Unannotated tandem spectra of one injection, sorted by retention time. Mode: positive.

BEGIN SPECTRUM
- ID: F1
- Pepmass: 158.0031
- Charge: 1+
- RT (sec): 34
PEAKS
78.9972 229
97.0076 515
98.0965 33
106.9920 999
116.9618 20
125.0026 966
158.0030 38
END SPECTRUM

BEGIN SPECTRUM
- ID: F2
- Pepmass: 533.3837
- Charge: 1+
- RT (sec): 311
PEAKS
89.0599 143
133.0866 83
195.1226 108
363.3106 701
363.3552 46
371.1659 48
401.7791 28
408.3138 27
408.3687 999
END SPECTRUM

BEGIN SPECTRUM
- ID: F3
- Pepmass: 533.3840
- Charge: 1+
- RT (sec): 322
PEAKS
89.0585 110
133.0861 71
177.1106 22
195.1229 86
363.3109 656
408.3694 999
453.3958 24
END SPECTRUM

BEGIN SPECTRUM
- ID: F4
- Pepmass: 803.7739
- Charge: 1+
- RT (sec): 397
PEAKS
91.8906 45
92.9654 22
160.9961 26
177.7893 21
177.9423 24
196.1696 999
213.1966 316
321.3792 27
411.8240 25
425.9931 22
431.2650 25
460.4152 46
466.5185 24
477.4425 323
586.6900 31
END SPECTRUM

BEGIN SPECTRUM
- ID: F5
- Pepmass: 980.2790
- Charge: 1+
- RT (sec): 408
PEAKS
91.0574 394
139.0735 40
149.0451 200
167.0555 363
221.0845 200
225.0430 353
227.0224 43
232.8326 49
239.0948 437
281.0521 127
285.0099 105
295.1009 45
299.0621 999
341.0175 54
342.9960 59
344.9771 107
355.0704 282
359.0287 372
373.0804 73
415.0370 94
429.0892 186
516.9128 47
526.6257 43
849.2487 58
874.0746 49
END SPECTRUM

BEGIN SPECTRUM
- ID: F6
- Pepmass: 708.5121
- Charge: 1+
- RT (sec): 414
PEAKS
327.0771 100
383.1409 275
439.2030 533
439.2634 32
495.2661 999
551.3286 498
607.3922 519
663.4543 376
663.5655 22
END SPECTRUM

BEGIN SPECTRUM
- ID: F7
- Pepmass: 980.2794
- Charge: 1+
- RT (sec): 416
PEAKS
91.0573 503
91.8866 43
149.0449 313
167.0556 432
221.0840 227
225.0432 370
227.0221 75
239.0951 563
242.9515 37
268.9792 68
281.0515 131
283.0308 85
285.0101 175
295.1027 52
299.0621 999
341.0190 81
342.9987 44
344.9758 116
349.2541 35
355.0697 344
359.0287 518
415.0381 123
429.0881 187
470.3284 40
494.0031 40
503.1086 54
678.3595 43
942.6227 37
END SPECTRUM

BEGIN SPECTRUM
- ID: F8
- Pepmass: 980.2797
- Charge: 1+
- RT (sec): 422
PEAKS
91.0574 356
91.8876 69
91.8931 27
127.0032 27
149.0448 263
167.0555 437
170.8007 27
221.0841 235
225.0429 339
227.0224 97
239.0951 516
249.1228 28
268.9787 64
281.0511 135
283.0308 77
285.0103 225
295.1022 35
299.0618 999
341.0179 73
342.9981 73
344.9756 165
355.0700 324
359.0290 508
415.0374 111
418.9947 42
429.0893 222
583.3800 30
746.8416 34
END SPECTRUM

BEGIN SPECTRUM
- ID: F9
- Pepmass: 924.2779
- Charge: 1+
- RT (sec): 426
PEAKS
91.0574 820
149.0451 152
167.0556 230
221.0845 46
223.0640 183
225.0432 260
227.0230 61
239.0955 69
268.9788 162
281.0507 111
283.0299 60
285.0100 680
297.0820 35
299.0620 650
303.0204 102
324.9873 34
341.0182 78
342.9981 89
344.9756 44
355.0704 999
358.9831 45
359.0284 757
359.0711 47
371.1023 223
373.0796 106
415.0351 29
429.0897 247
518.8382 29
END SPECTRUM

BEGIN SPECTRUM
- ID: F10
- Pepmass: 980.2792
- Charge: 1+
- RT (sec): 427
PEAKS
91.0574 528
114.0729 28
149.0450 219
167.0555 363
221.0846 253
225.0428 310
226.0450 28
227.0223 64
239.0951 550
268.9787 40
281.0524 162
283.0306 53
285.0095 214
295.1042 66
299.0619 999
313.1148 29
341.0177 62
342.9969 58
344.9768 108
355.0702 382
359.0282 547
415.0363 126
418.9964 56
421.7411 27
429.0899 262
471.2559 29
479.5429 31
503.1060 56
END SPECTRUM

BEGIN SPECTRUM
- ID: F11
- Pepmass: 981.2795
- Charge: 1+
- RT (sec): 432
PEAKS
91.0574 593
149.0451 314
167.0555 407
221.0847 232
222.0857 46
225.0432 377
226.0438 79
227.0224 122
239.0953 526
240.0966 137
268.9803 46
281.0522 161
283.0306 78
285.0095 144
286.0111 78
299.0618 999
300.0628 356
303.0215 49
341.0204 67
344.9779 121
355.0689 300
356.0721 172
359.0284 487
360.0292 243
415.0367 57
419.9979 51
429.0905 137
430.0891 96
END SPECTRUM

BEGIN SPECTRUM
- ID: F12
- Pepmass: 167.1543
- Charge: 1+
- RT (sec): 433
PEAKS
125.0822 999
150.1026 40
167.1543 812
END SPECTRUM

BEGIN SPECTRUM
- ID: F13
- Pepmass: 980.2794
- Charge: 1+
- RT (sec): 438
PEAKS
91.0574 448
91.8895 58
114.0734 27
149.0449 268
167.0556 374
221.0846 254
223.0642 27
225.0432 390
227.0221 92
239.0953 539
268.9791 60
281.0502 169
283.0307 55
285.0101 215
295.1025 29
299.0620 999
324.9890 29
341.0188 89
342.9990 28
344.9766 169
355.0703 334
359.0289 556
415.0393 116
418.9959 47
429.0886 218
503.1102 26
584.2247 26
911.1456 28
END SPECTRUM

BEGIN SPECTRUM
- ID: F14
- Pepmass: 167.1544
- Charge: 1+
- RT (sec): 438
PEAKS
109.0761 29
124.0870 22
125.0823 999
150.1026 42
167.1544 781
END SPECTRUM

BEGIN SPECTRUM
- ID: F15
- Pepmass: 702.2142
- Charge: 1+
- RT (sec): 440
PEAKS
91.0574 592
149.0449 146
167.0555 213
223.0638 426
225.0430 318
227.0223 81
239.0953 34
266.9987 26
268.9785 145
281.0510 112
283.0303 41
285.0097 561
297.0826 89
299.0618 599
303.0208 55
324.9861 39
341.0179 72
342.9973 59
355.0701 999
359.0286 638
371.1014 290
373.0810 97
429.0889 333
445.1192 53
END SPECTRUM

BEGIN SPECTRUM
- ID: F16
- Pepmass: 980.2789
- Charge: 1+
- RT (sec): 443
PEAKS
91.0574 396
109.0520 23
149.0448 225
167.0555 335
180.8419 22
221.0844 236
225.0427 347
227.0225 49
239.0949 437
268.9781 60
281.0509 125
283.0302 41
285.0099 164
295.1029 43
299.0619 999
313.1118 30
324.9851 41
341.0174 74
342.9971 38
344.9770 106
355.0702 370
359.0284 466
373.0842 40
415.0367 103
418.9936 27
429.0892 140
483.5618 26
END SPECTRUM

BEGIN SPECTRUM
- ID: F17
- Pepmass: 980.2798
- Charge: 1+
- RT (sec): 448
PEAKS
91.0574 475
115.0521 23
149.0452 286
166.0959 24
167.0556 379
176.9469 22
221.0845 274
225.0434 370
227.0225 48
239.0952 478
268.9801 28
281.0511 153
283.0307 67
285.0098 216
299.0621 999
303.0197 37
341.0195 46
342.9962 53
344.9771 163
355.0701 294
359.0285 519
415.0366 117
429.0895 213
503.1070 62
517.3184 30
END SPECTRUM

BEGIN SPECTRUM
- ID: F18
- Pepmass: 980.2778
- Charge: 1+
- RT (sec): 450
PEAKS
91.0574 474
96.0265 27
149.0450 279
167.0556 406
182.1030 28
187.0063 34
221.0845 252
225.0430 407
227.0223 89
239.0951 495
268.9785 43
281.0517 159
283.0308 79
285.0099 187
299.0617 999
324.9862 36
336.2504 31
341.0197 34
342.9961 59
344.9759 167
355.0701 394
359.0288 450
415.0375 88
418.9937 64
429.0898 210
463.1621 26
490.9724 32
503.1080 55
END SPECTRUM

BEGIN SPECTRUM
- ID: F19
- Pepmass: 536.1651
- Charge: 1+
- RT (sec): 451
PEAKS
91.0574 145
149.0450 202
167.0555 262
221.0835 38
223.0638 41
225.0432 69
239.0947 83
281.0515 177
283.0305 73
299.0271 31
299.0619 999
344.9774 211
359.0281 67
415.0367 136
503.1053 45
END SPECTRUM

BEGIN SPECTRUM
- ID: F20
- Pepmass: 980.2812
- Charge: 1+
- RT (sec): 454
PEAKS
83.0872 22
91.0574 480
95.0379 36
104.0586 27
149.0452 274
167.0555 415
221.0846 304
225.0433 330
227.0224 102
239.0949 475
268.9781 66
281.0502 150
283.0304 67
285.0099 202
295.1023 36
299.0620 999
299.0972 36
324.9875 45
341.0190 68
344.9763 126
355.0704 378
359.0290 410
415.0372 95
429.0908 190
503.1050 35
END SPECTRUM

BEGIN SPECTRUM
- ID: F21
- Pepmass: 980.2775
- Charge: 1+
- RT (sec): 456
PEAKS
75.0264 25
91.0574 458
149.0448 276
167.0555 300
221.0848 200
225.0431 327
227.0224 78
239.0952 415
247.1439 24
268.9796 44
281.0513 141
283.0311 41
285.0097 224
295.1018 39
299.0620 999
303.0226 26
341.0182 40
342.9957 46
344.9778 137
355.0698 296
359.0289 495
373.0820 45
415.0371 87
418.9965 41
419.3421 25
425.0371 23
429.0878 198
END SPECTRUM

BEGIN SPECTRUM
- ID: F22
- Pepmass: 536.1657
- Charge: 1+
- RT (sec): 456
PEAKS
91.0574 118
149.0450 228
167.0555 263
221.0845 37
223.0639 48
225.0431 55
239.0951 77
281.0512 167
283.0304 76
299.0619 999
344.9767 165
359.0289 79
415.0370 106
503.1074 32
END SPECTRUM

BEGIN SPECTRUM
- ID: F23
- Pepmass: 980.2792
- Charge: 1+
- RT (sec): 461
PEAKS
91.0574 551
113.8925 26
149.0450 334
167.0554 436
178.8398 24
221.0845 278
225.0432 459
227.0223 93
239.0952 621
268.9779 67
281.0522 134
283.0312 63
285.0099 213
295.1042 43
299.0617 999
303.0185 33
341.0163 64
342.9976 42
344.9768 144
355.0694 395
359.0287 613
415.0377 97
418.9947 62
429.0893 198
472.7285 31
END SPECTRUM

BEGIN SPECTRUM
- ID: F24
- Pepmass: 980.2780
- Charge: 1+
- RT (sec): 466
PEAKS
91.0574 499
91.8868 40
91.8917 27
149.0449 329
167.0553 385
221.0853 205
225.0430 375
227.0222 79
229.8612 26
239.0949 533
268.9784 82
281.0509 127
283.0308 88
285.0094 199
299.0274 31
299.0619 999
324.9873 35
341.0182 59
342.9966 29
344.9762 115
355.0698 347
359.0289 541
415.0367 87
418.9966 40
429.0884 151
503.1043 28
574.8179 28
873.2020 29
END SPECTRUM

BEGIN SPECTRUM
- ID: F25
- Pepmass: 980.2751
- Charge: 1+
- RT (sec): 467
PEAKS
77.0572 33
91.0574 432
149.0449 280
167.0552 388
221.0841 209
225.0431 371
227.0228 67
239.0953 499
249.2792 43
266.9991 41
268.9785 68
281.0523 151
283.0317 60
285.0087 205
295.1046 42
299.0619 999
341.0197 100
342.9994 41
344.9786 123
355.0695 350
359.0279 472
373.0816 52
375.8167 39
415.0367 84
418.4384 41
429.0879 172
590.7141 41
811.6304 38
END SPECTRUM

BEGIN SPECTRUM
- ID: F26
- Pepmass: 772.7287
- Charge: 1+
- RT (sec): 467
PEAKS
163.0049 24
185.2287 21
210.1853 999
210.2054 46
227.2125 199
265.2577 25
328.2988 28
474.4307 75
484.9960 26
491.4597 120
637.3184 26
END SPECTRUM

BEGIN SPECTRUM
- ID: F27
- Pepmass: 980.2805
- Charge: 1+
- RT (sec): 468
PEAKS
91.0575 449
149.0446 234
167.0554 382
196.8766 37
221.0849 318
225.0426 425
227.0225 79
239.0952 533
266.9984 50
268.9795 52
281.0519 114
283.0304 70
285.0099 202
295.1009 33
297.1928 34
299.0620 999
341.0164 51
341.1034 38
342.9970 51
344.9767 115
355.0700 354
359.0286 465
415.0374 114
429.0897 249
503.1040 47
504.3530 40
667.3500 39
772.1592 39
END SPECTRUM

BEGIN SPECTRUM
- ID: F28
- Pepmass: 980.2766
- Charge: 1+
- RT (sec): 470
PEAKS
91.0574 468
149.0448 230
167.0552 345
221.0842 260
225.0433 390
227.0225 82
239.0954 460
251.0031 33
267.0014 46
281.0516 135
283.0295 90
285.0092 162
299.0620 999
324.9861 53
341.0192 45
344.9761 91
355.0694 362
359.0280 437
369.1182 40
373.0800 51
415.0353 122
429.0897 222
535.7010 42
595.1292 43
612.9946 42
END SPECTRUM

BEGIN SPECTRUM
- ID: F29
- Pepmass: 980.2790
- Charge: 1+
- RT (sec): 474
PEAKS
91.0574 462
149.0450 265
167.0555 397
207.0334 28
221.0847 245
225.0432 390
227.0228 84
239.0952 514
239.1181 33
268.9790 53
281.0519 156
283.0315 55
285.0098 174
295.1028 74
299.0619 999
341.0197 50
342.9980 49
344.9781 105
355.0699 361
359.0291 573
373.0814 30
415.0373 90
418.9977 44
429.0884 280
503.1073 40
551.0846 32
748.7441 29
787.8411 32
END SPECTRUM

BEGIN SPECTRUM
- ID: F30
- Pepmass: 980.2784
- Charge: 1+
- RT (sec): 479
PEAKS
91.0574 568
96.9156 31
149.0450 339
167.0555 470
198.1451 30
221.0845 262
225.0430 400
227.0233 93
239.0952 512
268.9790 42
281.0517 150
283.0320 44
285.0101 226
299.0621 999
303.0191 34
324.9880 55
342.9993 49
344.9768 162
355.0697 362
359.0285 482
359.0702 36
415.0381 80
418.9911 40
429.0895 186
438.8134 43
503.1078 44
603.0662 37
END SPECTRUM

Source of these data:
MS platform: Q Exactive
Study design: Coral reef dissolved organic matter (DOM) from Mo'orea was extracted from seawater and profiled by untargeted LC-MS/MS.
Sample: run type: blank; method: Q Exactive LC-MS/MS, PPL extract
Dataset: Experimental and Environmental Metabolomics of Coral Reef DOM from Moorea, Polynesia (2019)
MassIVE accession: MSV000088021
